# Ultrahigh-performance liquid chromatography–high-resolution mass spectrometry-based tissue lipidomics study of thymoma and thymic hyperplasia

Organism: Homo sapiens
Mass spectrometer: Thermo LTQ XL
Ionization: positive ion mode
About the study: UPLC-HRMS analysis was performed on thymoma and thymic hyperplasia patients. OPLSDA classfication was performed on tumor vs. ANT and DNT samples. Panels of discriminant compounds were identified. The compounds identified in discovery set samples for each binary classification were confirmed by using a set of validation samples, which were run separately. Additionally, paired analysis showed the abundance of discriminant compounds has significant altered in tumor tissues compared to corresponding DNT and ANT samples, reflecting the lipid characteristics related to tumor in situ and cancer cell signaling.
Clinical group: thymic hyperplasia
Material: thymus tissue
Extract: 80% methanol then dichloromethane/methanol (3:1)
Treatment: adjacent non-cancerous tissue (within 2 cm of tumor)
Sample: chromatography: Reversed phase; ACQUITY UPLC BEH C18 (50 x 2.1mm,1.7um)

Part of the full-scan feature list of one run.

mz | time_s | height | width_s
137.045 | 463 | 8.3e3 | 40
457.434 | 463 | 4.0e3 | 31
710.568 | 464 | 6.3e3 | 11
600.517 | 464 | 3.9e3 | 39
639.609 | 465 | 4.6e3 | 12
111.091 | 466 | 5.1e4 | 48
324.216 | 466 | 2.8e4 | 36
746.567 | 468 | 3.2e4 | 14
813.543 | 468 | 3.9e3 | 22
796.582 | 469 | 3.4e4 | 13
682.538 | 469 | 4.0e3 | 14
880.586 | 469 | 3.3e3 | 17
838.557 | 469 | 3.2e3 | 23
774.597 | 472 | 1.1e4 | 18
569.545 | 472 | 9.0e3 | 15
812.539 | 472 | 7.0e3 | 25
429.123 | 472 | 3.2e3 | 11
768.574 | 473 | 5.4e4 | 9
740.543 | 473 | 3.1e4 | 10
568.595 | 473 | 1.6e4 | 11
610.145 | 473 | 1.6e4 | 9
568.532 | 473 | 1.5e4 | 14
198.739 | 473 | 5.2e3 | 4
142.143 | 473 | 5.1e3 | 6
569.522 | 473 | 3.2e3 | 20
196.863 | 474 | 9.7e3 | 6
568.654 | 474 | 5.3e3 | 8
612.142 | 475 | 7.5e3 | 9
568.632 | 475 | 7.0e3 | 9
568.494 | 475 | 6.3e3 | 10
218.138 | 475 | 3.4e3 | 17
965.529 | 475 | 3.3e3 | 24
611.164 | 476 | 2.6e4 | 12
611.158 | 476 | 1.7e4 | 13
613.162 | 476 | 7.4e3 | 13
429.128 | 476 | 4.4e3 | 11
822.597 | 476 | 4.2e3 | 19
668.595 | 476 | 3.4e3 | 12
617.941 | 476 | 3.3e3 | 17
196.861 | 477 | 1.1e4 | 14
152.548 | 477 | 7.0e3 | 13
152.797 | 477 | 5.2e3 | 12
611.246 | 477 | 4.7e3 | 11
612.125 | 477 | 3.8e3 | 11
153.047 | 477 | 3.4e3 | 14
173.201 | 477 | 3.3e3 | 30
360.361 | 477 | 3.0e3 | 40
610.201 | 478 | 4.1e4 | 13
610.217 | 478 | 1.7e4 | 14
612.159 | 478 | 1.5e4 | 14
611.145 | 478 | 9.8e3 | 14
610.129 | 478 | 8.1e3 | 12
273.493 | 478 | 6.7e3 | 20
616.170 | 478 | 5.6e3 | 9
610.250 | 478 | 5.5e3 | 10
886.629 | 478 | 5.3e3 | 12
750.540 | 478 | 5.2e3 | 13
198.745 | 478 | 4.8e3 | 26
794.966 | 478 | 4.3e3 | 33
610.154 | 479 | 2.5e4 | 13
568.541 | 479 | 2.5e4 | 15
612.152 | 479 | 1.2e4 | 9
611.217 | 479 | 1.0e4 | 10
196.857 | 479 | 9.5e3 | 6
142.143 | 479 | 6.5e3 | 10
611.121 | 479 | 4.1e3 | 12
610.161 | 480 | 3.5e4 | 14
568.546 | 480 | 3.4e4 | 14
569.583 | 480 | 1.6e4 | 10
198.742 | 480 | 6.8e3 | 12
614.191 | 480 | 6.7e3 | 10
568.644 | 480 | 5.2e3 | 14
568.487 | 480 | 4.8e3 | 6
568.525 | 481 | 1.1e4 | 13
610.234 | 481 | 1.0e4 | 11
661.640 | 481 | 6.1e3 | 49
612.135 | 481 | 5.1e3 | 13
502.290 | 481 | 4.9e3 | 15
616.177 | 481 | 4.8e3 | 10
610.280 | 481 | 4.7e3 | 14
569.613 | 481 | 3.0e3 | 14
756.551 | 482 | 2.6e4 | 12
836.612 | 482 | 1.8e4 | 12
611.138 | 482 | 7.5e3 | 14
352.247 | 482 | 2.9e3 | 14
762.605 | 483 | 9.1e3 | 11
838.620 | 483 | 3.1e3 | 8
145.169 | 484 | 6.9e4 | 66
782.566 | 484 | 1.2e4 | 15
568.519 | 484 | 5.2e3 | 5
610.131 | 484 | 4.8e3 | 6
191.085 | 484 | 2.8e3 | 140
111.091 | 486 | 5.0e4 | 62
159.149 | 486 | 3.8e3 | 43
660.637 | 487 | 1.4e4 | 53
766.535 | 487 | 1.3e4 | 16
518.913 | 487 | 3.0e3 | 63
464.371 | 488 | 3.4e3 | 57
115.122 | 489 | 6.0e4 | 107
103.122 | 489 | 9.1e3 | 44
